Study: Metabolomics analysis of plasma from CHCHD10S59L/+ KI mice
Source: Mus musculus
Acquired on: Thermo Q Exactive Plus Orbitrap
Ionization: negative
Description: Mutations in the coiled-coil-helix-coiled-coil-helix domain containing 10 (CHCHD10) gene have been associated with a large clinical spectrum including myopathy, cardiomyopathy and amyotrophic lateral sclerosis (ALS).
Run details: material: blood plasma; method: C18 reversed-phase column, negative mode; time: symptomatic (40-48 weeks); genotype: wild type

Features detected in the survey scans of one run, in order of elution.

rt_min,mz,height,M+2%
0.68,184.915,4.9e5,-
0.68,411.882,4.4e5,-
0.68,456.864,4.4e5,-
0.68,495.846,4.1e5,-
0.68,420.842,3.6e5,-
0.68,563.833,3.5e5,-
0.68,476.922,3.2e5,-
0.68,328.904,3.1e5,-
0.68,297.901,3.0e5,-
0.68,631.822,2.4e5,-
0.68,712.838,7.3e5,-
0.68,660.826,5.5e5,-
0.68,728.813,4.9e5,-
0.68,780.825,4.8e5,-
0.68,696.862,3.8e5,-
0.68,796.799,3.7e5,-
0.68,342.873,2.7e5,-
0.68,507.876,2.5e5,-
0.68,744.787,2.2e5,-
0.68,764.848,2.0e5,-
0.68,382.912,1.9e5,-
0.68,238.932,1.9e5,-
0.68,246.936,1.8e5,-
0.68,812.774,1.8e5,-
0.68,676.799,1.8e5,-
0.68,718.856,9.9e5,16
0.68,498.917,9.4e5,14
0.68,371.901,8.5e5,-
0.68,566.904,7.6e5,-
0.68,326.905,7.0e5,-
0.68,786.843,5.7e5,-
0.68,634.892,4.6e5,-
0.68,439.889,4.4e5,-
0.68,396.891,4.1e5,-
0.68,464.878,2.9e5,-
0.68,702.879,2.6e5,-
0.68,501.863,2.2e5,-
0.68,864.785,1.9e5,-
0.68,358.847,1.9e5,-
0.69,802.818,8.0e5,18
0.69,258.918,3.0e5,-
0.69,854.830,2.4e5,-
0.69,387.876,2.1e5,-
0.69,763.845,3.0e5,-
0.69,703.845,2.6e5,-
0.69,768.824,1.9e5,-
0.69,810.804,1.7e5,-
0.70,455.863,2.3e5,-
0.70,839.819,1.9e5,-
0.70,729.853,1.9e5,-
0.70,312.926,1.9e5,-
0.70,818.792,6.8e5,-
0.70,813.813,4.1e5,-
0.70,792.861,4.0e5,-
0.70,737.839,3.2e5,-
0.70,847.807,3.0e5,-
0.70,667.845,2.0e5,-
0.70,736.829,2.0e5,-
0.70,668.841,1.9e5,-
0.70,844.797,1.7e5,-
0.71,614.829,9.8e5,22
0.71,834.766,3.1e5,-
0.71,805.827,3.0e5,-
0.71,548.840,1.9e5,-
0.71,682.817,1.0e6,25
0.71,750.804,8.6e5,-
0.71,766.778,4.5e5,-
0.71,779.820,3.9e5,-
0.71,562.814,2.1e5,-
0.71,698.867,2.0e5,-
0.71,732.861,2.0e5,-
0.72,724.874,8.4e5,-
0.72,546.842,7.8e5,-
0.72,478.854,4.7e5,-
0.72,745.826,4.7e5,-
0.72,821.800,4.3e5,-
0.72,698.791,4.2e5,-
0.72,753.813,4.0e5,-
0.72,410.867,3.7e5,-
0.72,630.803,3.3e5,-
0.72,719.820,2.8e5,-
0.72,761.799,2.8e5,-
0.72,752.804,2.6e5,-
0.72,769.786,1.7e5,-
0.72,787.807,4.1e5,-
0.72,771.833,3.3e5,-
0.72,829.787,3.0e5,-
0.72,855.795,2.9e5,-
0.72,677.839,2.3e5,-
0.72,727.807,1.9e5,-
0.72,463.883,1.9e5,-
0.73,711.833,2.3e5,-
0.73,114.989,7.9e5,-
0.73,783.829,2.8e5,-
0.73,837.773,2.2e5,-
0.73,803.781,2.1e5,-
0.73,379.918,2.0e5,-
0.73,673.863,6.6e5,-
0.73,795.794,2.9e5,-
0.73,863.781,2.7e5,-
0.73,657.890,2.0e5,-
0.74,741.851,4.6e5,-
0.74,589.902,4.3e5,-
0.74,816.822,6.3e5,-
0.74,157.011,2.5e5,-
0.74,830.751,2.5e5,-
0.74,850.271,1.7e5,-
0.75,825.311,3.9e5,-
0.75,816.779,2.3e5,-
0.75,766.810,2.0e5,-
0.75,766.855,1.9e5,-
0.75,850.816,3.9e5,-
0.75,585.810,2.4e5,-
0.76,781.782,4.1e5,-
0.76,366.868,3.9e5,-
0.76,654.840,3.6e5,-
0.76,681.847,2.3e5,-
0.76,730.815,1.1e6,-
0.76,748.835,1.1e6,-
0.76,782.829,8.3e5,-
0.76,799.304,4.8e5,-
0.76,774.840,4.6e5,-
0.76,867.292,3.9e5,-
0.76,773.297,3.8e5,-
0.76,765.311,3.7e5,-
0.76,739.303,3.4e5,-
0.76,754.775,3.4e5,-
0.76,742.849,3.0e5,-
0.76,783.330,2.9e5,-
0.76,715.343,2.9e5,-
0.76,808.290,2.4e5,-
0.76,796.757,2.2e5,-
0.77,722.828,1.1e6,-
0.77,832.797,1.0e6,21
0.77,858.803,8.4e5,-
0.77,696.821,8.0e5,-
0.77,746.789,6.3e5,-
0.77,674.860,6.1e5,-
0.77,680.847,5.9e5,-
0.77,791.317,3.2e5,-
0.77,662.827,3.2e5,-
0.77,820.718,3.0e5,-
0.77,84.989,3.0e5,-
0.77,841.284,2.8e5,-
0.77,815.278,2.5e5,-
0.77,831.750,2.4e5,-
0.77,590.903,2.2e5,-
0.77,781.284,2.2e5,-
0.77,747.291,1.8e5,-
0.77,806.789,1.1e6,-
0.77,790.815,1.1e6,-
0.77,814.776,1.1e6,-
0.77,736.756,9.9e5,-
0.77,714.841,9.6e5,-
0.77,822.763,6.6e5,-
0.77,706.853,5.5e5,-
0.77,448.832,4.4e5,-
0.77,296.883,4.1e5,-
0.77,833.298,4.0e5,-
0.77,646.853,3.4e5,-
0.77,600.781,3.3e5,-
0.77,849.272,3.0e5,-
0.77,817.324,2.7e5,-
0.77,865.744,2.6e5,-
0.77,655.839,2.3e5,-
0.77,705.310,1.8e5,-
0.77,780.783,9.3e5,-
0.77,866.790,9.1e5,-
0.77,848.770,9.0e5,40
0.77,668.769,7.7e5,-
0.77,586.805,6.8e5,-
0.77,731.815,5.0e5,-
0.77,738.754,4.5e5,-
0.77,670.767,3.5e5,-
0.77,731.317,3.1e5,-
0.77,723.330,2.9e5,-
0.77,864.743,2.8e5,-
0.77,656.792,2.5e5,-
0.77,842.828,2.4e5,-
0.77,800.304,2.2e5,-
0.77,670.815,2.2e5,-
0.77,689.336,2.0e5,-
0.77,752.730,1.9e5,-
0.77,64.226,1.7e5,-
0.77,762.764,1.7e5,-
0.77,724.781,1.7e5,-
0.78,173.104,6.2e5,-
0.78,518.817,4.6e5,-
0.78,712.795,4.1e5,-
0.78,749.337,3.2e5,-
0.78,807.291,2.8e5,-
0.78,842.285,2.8e5,-
0.78,859.304,2.7e5,-
0.78,222.049,2.4e5,-
0.78,766.310,2.4e5,-
0.78,624.846,1.7e5,-
0.78,450.830,1.7e5,-
0.78,539.888,1.6e5,-
0.78,241.092,5.2e5,-
0.78,757.323,4.4e5,-
0.79,307.998,3.1e5,-
0.79,595.922,3.0e5,-
0.79,132.922,2.8e5,-
0.79,375.985,2.8e5,-
0.79,391.959,1.9e5,-
0.79,172.022,1.0e6,-
0.79,463.945,6.5e5,-
0.79,720.911,4.8e5,-
0.79,788.897,3.7e5,-
0.79,427.905,3.6e5,-
0.79,736.885,3.3e5,-
0.79,380.972,3.1e5,-
0.79,804.872,3.0e5,-
0.79,199.033,2.8e5,-
0.79,668.897,2.5e5,-
0.79,292.003,2.5e5,-
0.79,527.934,2.4e5,-
0.79,600.909,2.4e5,-
0.79,856.886,2.3e5,-
0.79,599.920,2.2e5,-
0.79,459.947,2.0e5,-
0.79,171.077,2.0e5,-
0.79,427.978,1.8e5,-
0.79,359.990,1.8e5,-
0.79,309.080,1.7e5,-
0.80,364.998,1.1e6,-
0.80,395.957,9.8e5,-
0.80,411.932,8.4e5,-
0.80,652.923,7.8e5,-
0.80,485.000,7.8e5,-
0.80,343.944,7.4e5,-
0.80,584.935,6.1e5,-
0.80,479.919,6.0e5,-
0.80,516.947,5.9e5,-
0.80,547.907,5.8e5,-
0.80,229.023,5.6e5,-
0.80,552.988,5.6e5,-
0.80,615.894,5.0e5,-
0.80,448.960,4.8e5,-
0.80,699.856,4.3e5,-
0.80,495.893,4.2e5,-
0.80,683.882,3.9e5,-
0.80,531.933,3.6e5,-
0.80,297.011,3.2e5,-
0.80,688.962,2.5e5,-
0.80,240.010,2.4e5,-
0.80,156.027,2.3e5,-
0.80,851.808,2.0e5,-
0.80,751.869,1.7e5,-
0.80,259.982,8.1e5,-
0.80,59.012,4.9e5,-
0.80,322.014,4.8e5,-
0.80,390.002,4.1e5,-
0.80,563.881,4.1e5,-
0.80,254.026,4.0e5,-
0.80,207.968,3.6e5,-
0.80,405.975,3.2e5,-
0.80,541.950,2.9e5,-
0.80,767.844,2.8e5,-
0.80,647.841,2.5e5,-
0.80,457.989,2.5e5,-
0.80,275.957,2.0e5,-
0.81,631.868,3.1e5,-
0.81,337.988,2.7e5,-
0.81,242.075,7.5e5,-
0.81,359.918,2.1e5,-
0.81,202.012,2.0e5,-
0.81,292.059,2.0e5,-
0.81,319.977,2.0e5,-
0.81,236.015,4.9e5,-
0.81,168.027,4.2e5,-
0.81,310.064,3.7e5,-
0.81,304.003,3.2e5,-
0.81,574.051,2.4e5,-
0.81,378.051,2.2e5,-
0.81,361.037,2.1e5,-
0.81,387.965,1.7e5,-
0.82,309.024,5.7e5,-
0.82,506.064,3.4e5,-
0.82,522.038,2.8e5,-
0.82,493.950,1.9e5,-
0.82,417.987,3.9e5,-
0.82,590.025,3.0e5,-
0.82,485.974,2.7e5,-
0.82,394.025,2.4e5,-
0.82,470.000,2.2e5,-
0.82,139.000,2.1e5,-
0.82,658.013,1.7e5,-
0.82,60.016,1.7e5,-
0.83,102.026,9.2e5,-
0.83,58.005,6.4e5,-
0.83,334.025,6.2e5,-
0.83,425.963,3.7e5,-
0.83,402.013,3.7e5,-
0.83,454.050,2.8e5,-
0.83,214.033,2.2e5,-
0.83,221.067,2.0e5,-
0.83,232.026,7.9e5,-
0.83,438.076,6.6e5,-
0.83,266.037,6.4e5,-
0.83,357.975,6.0e5,-
0.83,406.876,3.8e5,-
0.83,349.999,3.6e5,-
0.83,441.937,3.6e5,-
0.83,390.902,3.1e5,-
0.83,214.023,3.1e5,-
0.83,293.037,3.1e5,-
0.83,389.923,3.0e5,-
0.83,457.911,2.9e5,-
0.83,277.059,2.2e5,-
0.83,553.961,2.2e5,-
0.83,502.001,2.0e5,-
0.83,376.999,1.7e5,-
0.84,99.007,1.0e6,-
0.84,83.013,7.2e5,-
0.84,338.888,6.4e5,-
0.84,361.025,3.9e5,-
0.84,97.028,3.7e5,-
0.84,99.924,3.2e5,-
0.84,99.044,2.8e5,-
0.84,205.052,2.1e5,-
0.84,107.034,2.0e5,-
0.84,341.109,1.8e5,-
0.84,323.038,1.7e5,-
0.84,270.901,8.7e5,-
0.84,305.961,8.3e5,-
0.84,284.099,7.8e5,-
0.84,184.915,3.5e5,-
0.84,323.979,3.2e5,-
0.84,81.033,2.6e5,-
0.84,329.011,2.5e5,-
0.84,386.063,2.4e5,-
0.84,381.111,2.3e5,-
0.84,474.864,2.2e5,-
0.84,387.166,2.1e5,-
0.84,318.009,2.1e5,-
0.85,354.152,8.6e5,-
0.85,322.914,6.7e5,-
0.85,267.084,6.5e5,-
0.85,129.018,4.9e5,-
0.85,248.918,4.8e5,-
0.85,307.085,4.6e5,-
0.85,115.039,4.4e5,-
0.85,182.056,3.7e5,-
0.85,263.039,3.6e5,-
0.85,293.012,3.5e5,-
0.85,307.064,2.8e5,-
0.85,186.938,2.8e5,-
0.85,141.018,2.8e5,-
0.85,151.060,2.6e5,-
0.85,375.103,2.6e5,-
0.85,227.077,2.6e5,-
0.85,301.009,2.4e5,-
0.85,241.023,2.2e5,-
0.85,316.906,2.2e5,-
0.85,286.875,2.2e5,-
0.85,322.063,2.0e5,-
0.85,171.946,1.6e5,-
0.85,373.949,5.8e5,-
0.85,339.141,5.7e5,-
0.85,68.994,4.8e5,-
0.85,112.015,4.3e5,-
0.85,363.941,3.9e5,-
0.85,402.064,3.7e5,-
0.85,79.956,3.3e5,-
0.85,321.936,2.7e5,-
0.85,244.963,2.7e5,-
0.85,311.110,2.4e5,-
0.85,382.092,2.1e5,-
0.85,127.050,1.0e6,-
0.85,189.087,9.1e5,-
0.85,331.014,9.1e5,-
0.85,389.134,6.6e5,-
0.85,285.082,5.5e5,-
0.85,309.032,5.3e5,-
0.85,346.988,5.2e5,-
0.85,311.927,5.0e5,-
0.85,387.115,4.8e5,-
0.85,357.933,4.1e5,-
0.85,133.013,4.0e5,-
0.85,139.984,3.9e5,-
0.85,255.072,3.8e5,-
0.85,411.115,3.3e5,-
0.85,491.991,3.2e5,-
0.85,215.991,3.0e5,-
0.85,173.092,2.5e5,-
0.85,414.140,2.3e5,-
0.85,450.973,2.2e5,-
0.85,399.001,2.1e5,-
0.85,239.077,2.1e5,-
0.85,103.039,2.0e5,-
0.85,114.018,1.9e5,-
0.85,74.023,1.9e5,-
0.86,128.034,1.1e6,-
0.86,295.953,8.9e5,-
0.86,214.048,7.4e5,-
0.86,250.021,7.3e5,-
0.86,422.061,6.5e5,-
0.86,91.002,4.8e5,-
0.86,379.915,4.7e5,-
